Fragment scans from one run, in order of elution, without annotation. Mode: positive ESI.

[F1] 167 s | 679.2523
#m/z, Int. %
365.136, 100
337.104, 50
366.139, 23
338.107, 11
367.146, 3

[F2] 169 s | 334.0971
#m/z, Int. %
149.059, 100
105.034, 29
150.063, 10
215.022, 3
197.013, 2

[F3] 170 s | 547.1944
#m/z, Int. %
337.104, 100
338.106, 18
233.078, 15
234.079, 2

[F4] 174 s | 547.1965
#m/z, Int. %
337.104, 100
338.107, 23
233.079, 14
149.061, 3

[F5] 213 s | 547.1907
#m/z, Int. %
337.105, 100
338.106, 20
233.078, 14
339.110, 4
105.035, 2

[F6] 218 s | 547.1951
#m/z, Int. %
337.105, 100
338.107, 20
233.079, 18
339.110, 3

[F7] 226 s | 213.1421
#m/z, Int. %
105.034, 100
149.060, 44
129.048, 25
145.043, 10
213.145, 8
95.050, 8
84.961, 8
106.038, 8
113.018, 7
195.131, 6
150.064, 6

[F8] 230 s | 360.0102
#m/z, Int. %
163.075, 100
105.034, 75
215.023, 12
164.078, 9
197.012, 5

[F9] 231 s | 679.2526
#m/z, Int. %
365.136, 100
337.104, 51
366.140, 21
338.109, 10
367.143, 3

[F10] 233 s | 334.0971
#m/z, Int. %
149.060, 100
105.034, 23
150.063, 8
215.022, 5
106.037, 3
197.010, 2

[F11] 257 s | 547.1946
#m/z, Int. %
337.105, 100
338.108, 23
233.078, 14
234.084, 3

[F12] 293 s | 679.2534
#m/z, Int. %
365.136, 100
337.104, 49
366.139, 24
338.109, 10
367.140, 4

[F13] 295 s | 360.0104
#m/z, Int. %
163.075, 100
105.034, 79
164.077, 14
215.021, 13
149.061, 7
197.012, 5

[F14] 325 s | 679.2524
#m/z, Int. %
365.136, 100
337.105, 50
366.139, 18
338.107, 9
367.143, 2
89.062, 2

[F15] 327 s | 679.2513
#m/z, Int. %
365.136, 100
337.103, 47
366.139, 23
338.110, 9
367.144, 2

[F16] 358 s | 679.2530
#m/z, Int. %
365.136, 100
337.105, 48
366.139, 25
338.107, 10
365.075, 3

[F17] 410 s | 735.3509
#m/z, Int. %
421.232, 100
422.234, 20
321.144, 10
337.108, 6
184.073, 5
423.241, 4
146.980, 2

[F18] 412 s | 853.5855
#m/z, Int. %
853.588, 100
233.079, 3
337.104, 3
391.078, 2

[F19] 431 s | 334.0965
#m/z, Int. %
149.060, 100
105.034, 31
150.064, 14
215.022, 13
197.013, 8
106.037, 4
285.061, 3
148.999, 2

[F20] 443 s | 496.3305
#m/z, Int. %
496.331, 100
494.561, 12
493.818, 6
493.326, 4
197.011, 3

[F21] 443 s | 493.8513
#m/z, Int. %
149.059, 100
197.015, 68

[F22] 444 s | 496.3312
#m/z, Int. %
496.330, 100
494.565, 9
493.317, 7
493.829, 5
105.036, 5
285.064, 3
494.310, 3
387.251, 3
203.114, 3
232.137, 3

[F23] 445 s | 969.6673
#m/z, Int. %
969.670, 100
337.105, 2

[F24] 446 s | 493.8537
#m/z, Int. %
105.036, 100

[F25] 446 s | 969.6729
#m/z, Int. %
969.672, 100
117.091, 4
337.105, 3

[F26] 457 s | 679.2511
#m/z, Int. %
365.136, 100
337.104, 47
366.140, 21
338.109, 11
367.145, 3

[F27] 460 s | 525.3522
#m/z, Int. %
525.352, 100
522.343, 6
522.849, 4
522.602, 3
117.090, 2
523.609, 2

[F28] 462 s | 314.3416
#m/z, Int. %
149.060, 100
105.034, 42
314.342, 22
312.362, 17
150.063, 10
296.329, 5
106.037, 3

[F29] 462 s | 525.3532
#m/z, Int. %
525.352, 100
522.334, 4
522.603, 3
523.351, 3
391.091, 3
523.611, 2
337.100, 2

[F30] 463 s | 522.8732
#m/z, Int. %
337.102, 100

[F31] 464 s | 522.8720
#m/z, Int. %
337.109, 100

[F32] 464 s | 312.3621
#m/z, Int. %
149.060, 100
105.034, 38
312.364, 28
150.062, 7
172.204, 4
296.329, 4
149.034, 3
95.051, 3

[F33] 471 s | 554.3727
#m/z, Int. %
554.374, 100
551.362, 4
551.639, 3
551.866, 2
337.104, 2
175.130, 2
552.373, 2
149.058, 2

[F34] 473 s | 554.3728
#m/z, Int. %
554.373, 100
551.365, 4
117.091, 2
552.372, 2
551.630, 2
337.109, 2
407.058, 1
175.135, 1
551.869, 1
355.071, 1

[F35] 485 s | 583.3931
#m/z, Int. %
583.394, 100
558.019, 9
337.103, 5

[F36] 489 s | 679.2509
#m/z, Int. %
365.136, 100
337.105, 51
366.140, 22
338.108, 11
367.140, 4

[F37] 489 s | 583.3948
#m/z, Int. %
583.393, 100
558.018, 3
337.102, 2
580.398, 1
117.089, 1
371.230, 1
580.882, 1
389.247, 1
175.135, 1
118.095, 1
313.155, 1

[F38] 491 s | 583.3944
#m/z, Int. %
583.394, 100
558.019, 3
175.131, 3
563.372, 2
580.391, 1
505.341, 1
117.090, 1
313.200, 1
447.293, 1
580.880, 1

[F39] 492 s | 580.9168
#m/z, Int. %
175.132, 100
233.175, 64
558.032, 54
337.107, 47
338.107, 44

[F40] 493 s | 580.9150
#m/z, Int. %
117.092, 100
337.105, 64
233.173, 47

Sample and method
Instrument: maXis
Run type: blank
Method: C18 RP-UPLC maXis Impact positive mode
